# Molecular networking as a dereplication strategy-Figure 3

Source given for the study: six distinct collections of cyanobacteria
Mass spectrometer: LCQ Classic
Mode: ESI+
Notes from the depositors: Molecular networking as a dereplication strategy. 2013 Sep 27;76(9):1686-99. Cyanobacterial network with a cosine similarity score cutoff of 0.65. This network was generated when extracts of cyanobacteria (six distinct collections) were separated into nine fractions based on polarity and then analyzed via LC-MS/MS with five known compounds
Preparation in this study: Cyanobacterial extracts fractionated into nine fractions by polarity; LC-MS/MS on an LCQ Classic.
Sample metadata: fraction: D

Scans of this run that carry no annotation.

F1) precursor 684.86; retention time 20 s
BEGIN PEAKS
- 428.78 (100)
- 381.44 (38)
- 358.47 (29)
- 429.79 (26)
- 354.87 (13)
- 359.46 (6)
- 355.85 (6)
- 325.02 (5)
- 382.53 (4)
- 364.92 (3)
END PEAKS

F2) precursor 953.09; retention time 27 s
BEGIN PEAKS
- 675.04 (100)
- 673.94 (35)
- 615.07 (29)
- 616.01 (18)
- 893.22 (18)
- 672.99 (11)
- 643.04 (10)
- 628.00 (9)
- 894.31 (8)
- 628.98 (7)
- 642.30 (6)
- 920.33 (4)
- 641.01 (3)
- 906.29 (3)
- 598.25 (3)
- 856.72 (3)
- 645.01 (3)
END PEAKS

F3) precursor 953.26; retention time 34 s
BEGIN PEAKS
- 674.96 (100)
- 673.87 (70)
- 893.15 (20)
- 615.03 (20)
- 643.05 (14)
- 616.01 (13)
- 627.78 (9)
- 920.32 (8)
- 894.32 (6)
- 953.06 (6)
- 629.10 (5)
- 646.91 (3)
- 610.76 (3)
- 934.04 (3)
END PEAKS

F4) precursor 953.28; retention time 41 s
BEGIN PEAKS
- 674.96 (100)
- 673.94 (56)
- 893.18 (27)
- 894.09 (18)
- 615.09 (12)
- 616.07 (11)
- 907.16 (8)
- 642.94 (5)
- 624.04 (5)
- 628.15 (4)
- 642.11 (4)
- 672.68 (4)
- 921.39 (4)
- 906.27 (3)
END PEAKS

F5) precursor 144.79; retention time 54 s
BEGIN PEAKS
- 144.71 (100)
- 103.81 (30)
- 121.50 (4)
END PEAKS

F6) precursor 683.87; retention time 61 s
BEGIN PEAKS
- 428.72 (100)
- 381.47 (67)
- 358.55 (36)
- 365.23 (18)
- 354.76 (15)
- 308.68 (5)
- 307.71 (4)
END PEAKS

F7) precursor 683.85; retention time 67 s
BEGIN PEAKS
- 428.80 (100)
- 381.45 (58)
- 358.54 (29)
- 428.18 (15)
- 307.43 (7)
- 354.91 (7)
- 294.82 (7)
- 325.03 (6)
- 284.82 (3)
- 350.57 (3)
- 380.10 (3)
END PEAKS

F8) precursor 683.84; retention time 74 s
BEGIN PEAKS
- 428.80 (100)
- 381.37 (71)
- 358.50 (32)
- 354.78 (11)
- 321.38 (6)
- 307.72 (6)
- 365.28 (5)
- 444.94 (3)
- 298.47 (3)
END PEAKS

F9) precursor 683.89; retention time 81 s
BEGIN PEAKS
- 428.73 (100)
- 381.45 (57)
- 358.46 (51)
- 354.81 (13)
- 365.50 (5)
- 444.84 (5)
- 677.36 (3)
- 488.82 (3)
END PEAKS

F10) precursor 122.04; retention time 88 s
BEGIN PEAKS
- 122.09 (100)
- 110.45 (25)
- 101.65 (12)
- 109.34 (5)
- 104.92 (1)
END PEAKS

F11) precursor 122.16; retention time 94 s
BEGIN PEAKS
- 122.01 (100)
- 101.69 (18)
- 110.52 (17)
- 109.82 (3)
END PEAKS

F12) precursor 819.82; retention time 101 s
BEGIN PEAKS
- 810.74 (100)
- 819.47 (53)
- 780.29 (46)
- 286.65 (42)
- 766.73 (38)
- 352.76 (31)
- 744.82 (29)
- 381.08 (28)
- 414.05 (23)
- 502.95 (23)
- 369.94 (21)
- 590.32 (21)
- 802.18 (20)
- 763.29 (20)
- 705.45 (20)
- 758.48 (19)
- 706.32 (19)
- 346.91 (18)
- 458.89 (17)
- 717.32 (16)
- 326.87 (16)
- 383.28 (16)
- 475.78 (15)
- 746.01 (15)
- 700.47 (14)
- 294.45 (13)
- 811.58 (13)
- 281.07 (13)
END PEAKS

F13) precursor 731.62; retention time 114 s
BEGIN PEAKS
- 722.76 (100)
- 714.50 (62)
- 264.38 (55)
- 590.64 (48)
- 721.98 (41)
- 528.87 (40)
- 458.30 (38)
- 697.20 (36)
- 251.37 (33)
- 220.89 (29)
- 223.00 (27)
- 547.03 (25)
- 229.43 (24)
- 239.01 (21)
- 295.36 (18)
- 613.46 (16)
- 323.44 (16)
- 388.09 (15)
- 218.45 (15)
- 394.83 (15)
- 266.97 (12)
- 700.95 (12)
- 693.13 (10)
- 483.99 (10)
- 243.30 (9)
- 670.38 (9)
- 281.97 (8)
- 634.62 (8)
END PEAKS

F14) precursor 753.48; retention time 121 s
BEGIN PEAKS
- 617.06 (100)
- 745.03 (98)
- 503.33 (75)
- 590.27 (56)
- 396.96 (50)
- 234.07 (49)
- 606.23 (49)
- 429.16 (46)
- 486.92 (30)
- 753.39 (30)
- 548.71 (29)
- 693.25 (29)
- 607.89 (27)
- 497.16 (25)
- 250.94 (24)
- 273.41 (22)
- 485.82 (22)
- 562.04 (20)
- 663.76 (19)
- 665.16 (17)
- 650.94 (17)
- 318.01 (17)
- 706.91 (15)
- 367.74 (13)
- 723.09 (10)
END PEAKS

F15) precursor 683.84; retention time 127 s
BEGIN PEAKS
- 428.76 (100)
- 358.45 (76)
- 381.38 (47)
- 354.82 (30)
- 325.03 (11)
- 365.24 (7)
- 429.36 (7)
- 249.33 (6)
- 382.79 (6)
- 307.56 (6)
- 444.63 (5)
- 268.96 (5)
- 284.77 (5)
- 460.44 (5)
- 341.87 (5)
- 361.83 (4)
- 596.99 (3)
- 372.23 (3)
END PEAKS

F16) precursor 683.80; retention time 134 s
BEGIN PEAKS
- 428.74 (100)
- 358.44 (66)
- 381.43 (39)
- 357.54 (12)
- 354.81 (11)
- 372.29 (11)
- 307.59 (9)
- 342.26 (8)
- 365.29 (7)
- 325.13 (6)
- 284.78 (6)
- 294.90 (5)
- 380.58 (5)
- 298.66 (5)
- 488.93 (4)
- 292.04 (3)
END PEAKS

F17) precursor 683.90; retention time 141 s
BEGIN PEAKS
- 428.76 (100)
- 358.45 (40)
- 354.79 (18)
- 381.48 (16)
- 488.69 (6)
- 380.83 (4)
- 372.53 (4)
- 268.91 (4)
END PEAKS

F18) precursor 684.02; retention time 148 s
BEGIN PEAKS
- 428.79 (100)
- 358.43 (55)
- 381.44 (34)
- 354.85 (16)
- 372.53 (7)
- 342.43 (7)
- 284.57 (5)
- 460.76 (4)
- 365.65 (4)
- 325.05 (4)
END PEAKS

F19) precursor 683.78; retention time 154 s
BEGIN PEAKS
- 428.72 (100)
- 358.47 (53)
- 381.54 (26)
- 354.81 (14)
- 324.86 (8)
- 380.45 (8)
- 298.33 (6)
- 372.53 (4)
- 255.96 (4)
- 370.68 (3)
- 282.60 (3)
END PEAKS

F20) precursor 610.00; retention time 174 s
BEGIN PEAKS
- 354.86 (100)
- 284.63 (15)
- 325.27 (13)
- 576.43 (8)
- 298.60 (8)
- 386.64 (6)
- 237.18 (6)
- 300.88 (5)
- 305.68 (5)
- 431.21 (4)
- 268.41 (4)
- 266.81 (4)
- 372.83 (3)
END PEAKS

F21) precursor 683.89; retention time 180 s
BEGIN PEAKS
- 428.79 (100)
- 358.48 (69)
- 381.43 (33)
- 354.85 (17)
- 325.07 (5)
- 342.61 (5)
- 372.44 (5)
- 444.78 (3)
- 284.58 (3)
END PEAKS

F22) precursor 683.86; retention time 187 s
BEGIN PEAKS
- 428.77 (100)
- 358.46 (51)
- 381.45 (31)
- 354.71 (20)
- 356.63 (12)
- 397.55 (9)
- 238.36 (8)
- 365.29 (6)
- 414.76 (5)
- 307.52 (5)
- 266.85 (5)
- 342.30 (4)
- 325.17 (4)
- 351.99 (4)
- 308.85 (4)
END PEAKS

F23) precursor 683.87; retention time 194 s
BEGIN PEAKS
- 428.81 (100)
- 358.44 (61)
- 381.44 (26)
- 665.97 (14)
- 354.81 (10)
- 398.16 (8)
- 342.47 (7)
- 268.93 (7)
- 414.79 (6)
- 444.38 (5)
- 307.79 (5)
- 365.00 (4)
- 224.84 (4)
- 267.00 (3)
END PEAKS

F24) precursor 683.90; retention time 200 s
BEGIN PEAKS
- 428.74 (100)
- 358.50 (74)
- 381.45 (42)
- 354.81 (21)
- 224.49 (12)
- 665.54 (8)
- 399.28 (7)
- 307.19 (7)
- 365.47 (6)
- 284.84 (5)
- 446.29 (5)
- 674.96 (4)
- 238.53 (3)
END PEAKS

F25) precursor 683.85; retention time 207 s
BEGIN PEAKS
- 428.69 (100)
- 358.43 (51)
- 381.45 (26)
- 354.73 (10)
- 325.26 (8)
- 398.94 (5)
- 247.46 (4)
- 357.57 (4)
END PEAKS

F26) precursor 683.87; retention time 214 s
BEGIN PEAKS
- 428.85 (100)
- 381.49 (29)
- 358.41 (27)
- 354.77 (17)
- 446.39 (5)
- 364.65 (5)
- 380.71 (4)
- 365.47 (4)
- 238.84 (3)
END PEAKS

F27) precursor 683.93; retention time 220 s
BEGIN PEAKS
- 428.73 (100)
- 358.49 (74)
- 381.56 (44)
- 354.61 (19)
- 324.99 (9)
- 341.87 (8)
- 444.69 (6)
- 307.66 (4)
- 386.79 (4)
- 284.54 (4)
- 342.56 (4)
- 396.20 (3)
END PEAKS

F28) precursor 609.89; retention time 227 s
BEGIN PEAKS
- 354.80 (100)
- 284.71 (23)
- 324.87 (11)
- 298.50 (11)
- 418.27 (10)
- 370.75 (8)
- 307.99 (7)
- 318.58 (6)
- 325.74 (6)
- 268.90 (5)
- 372.52 (4)
- 414.75 (4)
- 371.75 (4)
- 282.99 (3)
- 321.48 (3)
END PEAKS

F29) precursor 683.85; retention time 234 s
BEGIN PEAKS
- 428.72 (100)
- 358.42 (42)
- 381.12 (20)
- 354.96 (16)
- 381.76 (11)
- 224.85 (10)
- 308.73 (9)
- 325.22 (5)
- 364.73 (5)
- 342.29 (4)
- 397.51 (4)
- 309.59 (4)
- 615.37 (3)
- 418.43 (3)
- 370.79 (3)
END PEAKS

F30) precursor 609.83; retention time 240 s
BEGIN PEAKS
- 354.78 (100)
- 238.65 (22)
- 284.55 (18)
- 268.75 (16)
- 298.46 (9)
- 291.84 (7)
- 367.25 (7)
- 307.47 (6)
- 324.95 (6)
- 418.32 (6)
- 233.95 (6)
- 488.40 (5)
- 576.50 (4)
- 340.27 (3)
- 372.94 (3)
- 310.05 (3)
END PEAKS

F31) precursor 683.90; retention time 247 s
BEGIN PEAKS
- 428.71 (100)
- 358.62 (66)
- 381.44 (44)
- 354.68 (10)
- 357.91 (9)
- 268.90 (6)
- 325.18 (5)
- 298.67 (5)
- 292.08 (4)
- 365.12 (4)
- 284.74 (3)
END PEAKS

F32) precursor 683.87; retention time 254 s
BEGIN PEAKS
- 428.76 (100)
- 358.40 (33)
- 381.42 (22)
- 354.77 (12)
- 284.61 (9)
- 378.66 (5)
- 342.29 (5)
- 324.31 (5)
- 340.96 (3)
- 418.51 (3)
END PEAKS

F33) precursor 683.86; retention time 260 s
BEGIN PEAKS
- 428.76 (100)
- 358.40 (47)
- 381.47 (39)
- 354.90 (23)
- 298.46 (9)
- 325.09 (7)
- 365.43 (7)
- 357.30 (6)
- 398.92 (6)
- 238.47 (6)
- 284.66 (4)
- 224.80 (4)
END PEAKS

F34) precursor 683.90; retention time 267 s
BEGIN PEAKS
- 428.78 (100)
- 358.51 (64)
- 381.61 (32)
- 380.83 (14)
- 354.87 (14)
- 444.86 (6)
- 357.87 (6)
- 284.60 (5)
- 341.64 (5)
- 298.63 (5)
- 342.61 (4)
- 365.38 (4)
END PEAKS

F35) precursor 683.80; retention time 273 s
BEGIN PEAKS
- 428.76 (100)
- 358.42 (45)
- 381.35 (41)
- 354.80 (15)
- 307.64 (6)
- 597.07 (3)
END PEAKS

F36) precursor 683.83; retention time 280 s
BEGIN PEAKS
- 428.74 (100)
- 358.52 (54)
- 381.40 (37)
- 380.49 (6)
- 683.84 (4)
- 446.35 (4)
- 342.13 (4)
- 444.70 (4)
- 291.56 (3)
- 659.22 (3)
END PEAKS

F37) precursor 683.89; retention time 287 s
BEGIN PEAKS
- 428.81 (100)
- 358.47 (60)
- 381.52 (36)
- 354.86 (13)
- 342.20 (6)
- 269.09 (5)
- 284.67 (5)
- 380.78 (5)
- 365.50 (4)
- 298.64 (4)
- 488.60 (4)
- 563.02 (4)
- 325.05 (3)
END PEAKS

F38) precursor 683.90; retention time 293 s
BEGIN PEAKS
- 428.78 (100)
- 358.54 (58)
- 381.52 (35)
- 354.75 (15)
- 238.47 (8)
- 324.94 (6)
- 342.42 (6)
- 488.66 (4)
- 321.85 (4)
- 284.76 (4)
- 224.87 (3)
- 440.87 (3)
- 282.46 (3)
END PEAKS

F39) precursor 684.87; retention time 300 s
BEGIN PEAKS
- 428.73 (100)
- 358.54 (56)
- 381.38 (29)
- 429.75 (24)
- 354.79 (21)
- 359.60 (11)
- 382.42 (6)
- 357.83 (6)
- 365.19 (6)
- 307.73 (5)
- 342.30 (5)
- 284.72 (4)
- 298.42 (4)
- 238.63 (4)
END PEAKS

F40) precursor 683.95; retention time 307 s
BEGIN PEAKS
- 428.72 (100)
- 358.45 (37)
- 381.34 (30)
- 354.85 (10)
- 365.33 (9)
- 357.76 (9)
- 342.40 (8)
- 324.85 (4)
- 291.85 (4)
- 488.60 (4)
- 266.89 (3)
END PEAKS

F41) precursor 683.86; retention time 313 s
BEGIN PEAKS
- 428.76 (100)
- 358.54 (58)
- 381.39 (25)
- 354.65 (13)
- 325.29 (6)
- 307.82 (5)
- 285.04 (5)
- 357.53 (5)
- 364.85 (5)
- 264.74 (3)
- 268.83 (3)
END PEAKS

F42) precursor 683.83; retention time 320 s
BEGIN PEAKS
- 428.78 (100)
- 358.47 (79)
- 381.42 (62)
- 325.30 (11)
- 284.71 (10)
- 408.89 (8)
- 268.70 (5)
- 354.73 (5)
- 371.69 (4)
- 446.62 (4)
- 365.36 (3)
- 291.91 (3)
- 321.27 (3)
- 370.58 (3)
END PEAKS

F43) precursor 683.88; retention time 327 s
BEGIN PEAKS
- 428.75 (100)
- 358.42 (55)
- 381.45 (35)
- 354.89 (17)
- 324.93 (9)
- 294.65 (8)
- 353.25 (7)
- 380.61 (6)
- 342.61 (5)
- 308.89 (4)
- 474.55 (4)
- 562.77 (3)
- 237.93 (3)
END PEAKS

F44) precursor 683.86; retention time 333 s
BEGIN PEAKS
- 428.78 (100)
- 381.42 (31)
- 358.66 (28)
- 354.76 (9)
- 357.94 (6)
- 365.14 (6)
- 441.56 (5)
- 325.08 (5)
- 298.32 (3)
- 294.68 (3)
END PEAKS

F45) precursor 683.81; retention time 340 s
BEGIN PEAKS
- 428.78 (100)
- 358.45 (73)
- 381.55 (24)
- 354.85 (11)
- 380.27 (6)
- 446.63 (5)
- 667.74 (5)
- 224.53 (4)
- 284.78 (4)
- 307.47 (3)
- 428.12 (3)
- 364.88 (3)
END PEAKS

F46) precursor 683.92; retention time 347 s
BEGIN PEAKS
- 428.76 (100)
- 358.45 (44)
- 381.48 (24)
- 354.93 (12)
- 380.77 (10)
- 325.17 (8)
- 367.91 (6)
- 238.39 (5)
- 284.58 (5)
- 356.96 (4)
- 298.84 (4)
- 305.66 (3)
- 569.00 (3)
END PEAKS

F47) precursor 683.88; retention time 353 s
BEGIN PEAKS
- 428.81 (100)
- 358.55 (54)
- 381.43 (39)
- 354.80 (15)
- 238.70 (6)
- 298.38 (5)
- 342.47 (5)
- 341.74 (3)
- 397.57 (3)
- 325.13 (3)
- 444.58 (3)
END PEAKS

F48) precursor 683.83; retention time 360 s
BEGIN PEAKS
- 428.78 (100)
- 358.37 (45)
- 381.44 (27)
- 354.96 (16)
- 394.06 (11)
- 342.29 (6)
- 263.59 (5)
- 284.66 (5)
- 325.08 (4)
- 307.57 (4)
- 224.73 (3)
- 650.54 (3)
- 303.91 (3)
END PEAKS

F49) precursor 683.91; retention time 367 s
BEGIN PEAKS
- 428.79 (100)
- 358.49 (70)
- 381.53 (26)
- 354.87 (12)
- 365.18 (10)
- 325.31 (9)
- 238.02 (8)
- 284.63 (7)
- 298.70 (6)
- 398.94 (5)
- 380.82 (4)
- 269.04 (4)
- 428.13 (4)
- 349.20 (4)
- 357.73 (4)
- 360.57 (4)
END PEAKS

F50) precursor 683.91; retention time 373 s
BEGIN PEAKS
- 428.79 (100)
- 358.44 (62)
- 381.50 (46)
- 354.80 (19)
- 444.71 (19)
- 268.88 (8)
- 342.43 (5)
- 294.77 (4)
- 265.70 (4)
- 445.99 (4)
END PEAKS

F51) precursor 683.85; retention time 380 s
BEGIN PEAKS
- 428.83 (100)
- 358.48 (50)
- 381.33 (25)
- 354.83 (17)
- 238.50 (5)
- 444.69 (4)
- 298.79 (4)
- 366.48 (3)
END PEAKS
